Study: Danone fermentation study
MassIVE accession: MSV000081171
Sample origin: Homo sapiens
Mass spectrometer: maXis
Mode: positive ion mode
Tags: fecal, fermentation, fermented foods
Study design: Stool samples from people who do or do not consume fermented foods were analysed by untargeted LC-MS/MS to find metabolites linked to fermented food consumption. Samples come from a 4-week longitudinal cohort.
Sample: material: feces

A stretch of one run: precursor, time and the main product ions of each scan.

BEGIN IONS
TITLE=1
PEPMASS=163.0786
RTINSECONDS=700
98.9845 5
105.0313 47
106.0310 4
107.0818 4
122.0223 4
127.0419 5
127.9740 8
128.9429 3
139.0380 6
145.0120 6
163.0769 100
END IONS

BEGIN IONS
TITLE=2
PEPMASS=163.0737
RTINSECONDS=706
105.0323 42
126.9666 6
128.9613 5
139.9836 11
163.0764 100
END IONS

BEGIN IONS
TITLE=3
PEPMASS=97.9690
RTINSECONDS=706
87.0037 100
95.0169 41
96.0075 73
97.9724 34
END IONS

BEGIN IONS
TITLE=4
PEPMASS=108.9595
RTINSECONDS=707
77.9988 12
86.0057 8
87.0058 47
95.0119 16
96.0097 100
97.0110 11
END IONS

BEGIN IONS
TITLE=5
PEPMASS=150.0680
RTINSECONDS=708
77.0396 6
88.0149 6
89.0560 6
104.9450 7
105.0330 100
106.0377 22
108.9637 8
117.0166 7
126.9692 5
128.0191 7
132.0024 9
133.0900 7
END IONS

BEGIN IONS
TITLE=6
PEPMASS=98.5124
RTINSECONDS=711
87.0014 38
90.9505 27
96.0083 100
END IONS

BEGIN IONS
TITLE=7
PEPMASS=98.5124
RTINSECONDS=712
87.0047 100
88.9499 39
96.0117 86
END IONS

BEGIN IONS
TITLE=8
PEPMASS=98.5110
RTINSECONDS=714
77.9974 42
87.0054 37
96.0095 100
END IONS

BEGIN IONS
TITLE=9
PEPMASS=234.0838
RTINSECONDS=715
164.9410 25
170.9178 41
188.9256 80
191.9316 23
193.9263 83
198.9577 24
206.9350 16
207.1325 23
208.0615 17
209.9339 30
210.9422 19
211.9405 84
212.9387 17
213.9556 28
216.0241 21
234.0848 100
END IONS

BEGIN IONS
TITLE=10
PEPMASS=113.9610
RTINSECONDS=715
90.9470 100
100.9429 9
108.9576 42
113.9633 91
END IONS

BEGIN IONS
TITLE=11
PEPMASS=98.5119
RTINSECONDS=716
87.0032 66
96.0090 100
97.0090 14
END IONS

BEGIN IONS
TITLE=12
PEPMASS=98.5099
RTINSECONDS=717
87.0036 92
90.9447 16
95.0144 7
96.0095 100
END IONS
